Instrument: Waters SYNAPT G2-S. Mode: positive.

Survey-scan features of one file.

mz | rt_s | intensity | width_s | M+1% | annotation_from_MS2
100.0758 | 597 | 4.1e3 | 16 | - |
190.1185 | 597 | 2.8e3 | 15 | - |
192.1227 | 597 | 2.1e3 | 41 | - |
124.0870 | 602 | 3.1e3 | 37 | - |
170.0928 | 602 | 2.6e3 | 36 | - |
304.1748 | 605 | 2.7e5 | 17 | 14 |
130.0500 | 605 | 7.9e4 | 17 | 6 |
385.1276 | 605 | 5.9e4 | 17 | 16 | C14H21N6O5S+
146.0925 | 605 | 2.7e4 | 17 | 7 |
136.0620 | 605 | 1.8e4 | 17 | - |
745.4172 | 605 | 1.8e4 | 12 | 34 |
250.0740 | 605 | 1.2e4 | 12 | - |
222.9880 | 605 | 8.6e3 | 17 | - |
134.0271 | 605 | 7.5e3 | 12 | - |
185.0324 | 605 | 6.2e3 | 17 | - |
147.0766 | 605 | 5.0e3 | 17 | - |
129.0660 | 605 | 4.2e3 | 23 | - |
207.0141 | 605 | 3.2e3 | 17 | - |
102.0549 | 605 | 2.8e3 | 17 | - |
128.0816 | 605 | 2.0e3 | 17 | - |
407.0126 | 605 | 1.8e3 | 17 | - |
125.0593 | 605 | 1.8e3 | 12 | - |
104.0707 | 605 | 1.6e3 | 17 | - |
229.1542 | 609 | 9.4e3 | 15 | 13 |
236.1486 | 609 | 3.2e3 | 20 | - |
276.1555 | 609 | 2.8e3 | 17 | - |
359.2029 | 613 | 8.0e4 | 17 | 16 |
110.0714 | 613 | 4.3e4 | 20 | 5 |
156.0769 | 613 | 2.6e4 | 20 | 7 |
176.1029 | 613 | 1.2e4 | 17 | - |
216.1230 | 613 | 5.3e3 | 17 | - |
231.1702 | 613 | 5.2e3 | 17 | - |
274.1865 | 613 | 2.4e3 | 20 | - |
130.0975 | 613 | 1.9e3 | 17 | - |
146.1178 | 617 | 1.2e5 | 21 | 7 |
334.1851 | 617 | 3.3e4 | 12 | 16 |
276.1442 | 617 | 8.9e3 | 13 | - |
213.1232 | 617 | 2.2e3 | 37 | - |
189.1597 | 617 | 1.4e3 | 45 | - |
217.1293 | 622 | 2.3e4 | 17 | - |
332.1698 | 622 | 2.0e4 | 13 | 18 |
288.2272 | 622 | 2.9e3 | 17 | - |
123.0552 | 622 | 2.6e3 | 28 | - |
176.1281 | 625 | 3.5e3 | 20 | - |
415.0352 | 625 | 1.5e3 | 88 | - |
160.1332 | 630 | 3.6e5 | 12 | 7 |
290.1592 | 630 | 6.9e4 | 15 | 14 |
101.0598 | 630 | 3.6e4 | 15 | - |
144.9277 | 630 | 4.7e3 | 24 | - |
288.1431 | 630 | 4.1e3 | 12 | - |
128.9535 | 633 | 2.9e4 | 25 | - |
274.9099 | 633 | 5.3e3 | 20 | - |
252.1443 | 633 | 4.9e3 | 17 | - |
340.8811 | 633 | 4.8e3 | 20 | - |
217.1044 | 633 | 3.7e3 | 52 | - |
380.8730 | 633 | 3.1e3 | 17 | - |
446.8450 | 633 | 2.6e3 | 12 | - |
234.9174 | 633 | 2.6e3 | 20 | - |
261.1294 | 633 | 1.6e3 | 48 | - |
276.1438 | 637 | 1.0e5 | 15 | 13 |
198.9741 | 637 | 2.3e4 | 20 | - |
260.0268 | 637 | 1.5e4 | 12 | - |
195.0028 | 637 | 1.4e4 | 15 | - |
238.0448 | 637 | 9.9e3 | 15 | - |
342.1129 | 637 | 5.9e3 | 25 | 18 |
164.9298 | 637 | 5.7e3 | 15 | - |
176.9920 | 637 | 4.4e3 | 15 | - |
186.9119 | 637 | 2.9e3 | 15 | - |
220.9560 | 637 | 2.1e3 | 15 | - |
316.9209 | 637 | 2.1e3 | 20 | - |
258.1102 | 642 | 1.4e6 | 17 | 7 | C8H21NO6P+
280.0916 | 642 | 8.4e5 | 17 | 7 | C8H20NO6P [M+Na]+
104.1072 | 642 | 7.5e5 | 17 | 5 |
221.0185 | 642 | 2.8e5 | 17 | 5 |
537.1928 | 642 | 1.6e5 | 17 | 17 | C16H40N2NaO12P2+
184.0734 | 642 | 5.3e4 | 17 | 7 | C5H15NO4P+
296.0656 | 642 | 3.0e4 | 20 | 10 |
124.9999 | 642 | 1.0e4 | 17 | - |
240.0992 | 642 | 5.6e3 | 17 | - |
236.9920 | 642 | 4.7e3 | 20 | - |
311.0082 | 642 | 4.0e3 | 17 | - |
199.0363 | 642 | 3.4e3 | 17 | - |
362.0843 | 642 | 2.2e3 | 17 | - |
198.9950 | 642 | 2.2e3 | 20 | - |
371.0294 | 642 | 2.0e3 | 17 | - |
336.0860 | 642 | 1.9e3 | 20 | - |
258.6234 | 642 | 1.7e3 | 13 | - |
302.0733 | 642 | 1.6e3 | 17 | - |
273.1667 | 642 | 1.4e3 | 77 | - |
365.1046 | 645 | 7.9e5 | 17 | 11 |
267.0446 | 645 | 4.3e4 | 17 | 9 |
145.0496 | 645 | 2.2e4 | 17 | 7 |
707.2188 | 645 | 2.1e4 | 17 | - |
325.1123 | 645 | 1.5e4 | 17 | 15 |
289.0265 | 645 | 1.1e4 | 17 | - |
163.0599 | 645 | 9.8e3 | 21 | - |
147.0026 | 645 | 8.3e3 | 17 | - |
127.0388 | 645 | 7.2e3 | 17 | - |
207.0238 | 645 | 6.7e3 | 17 | - |
245.0629 | 645 | 6.2e3 | 17 | - |
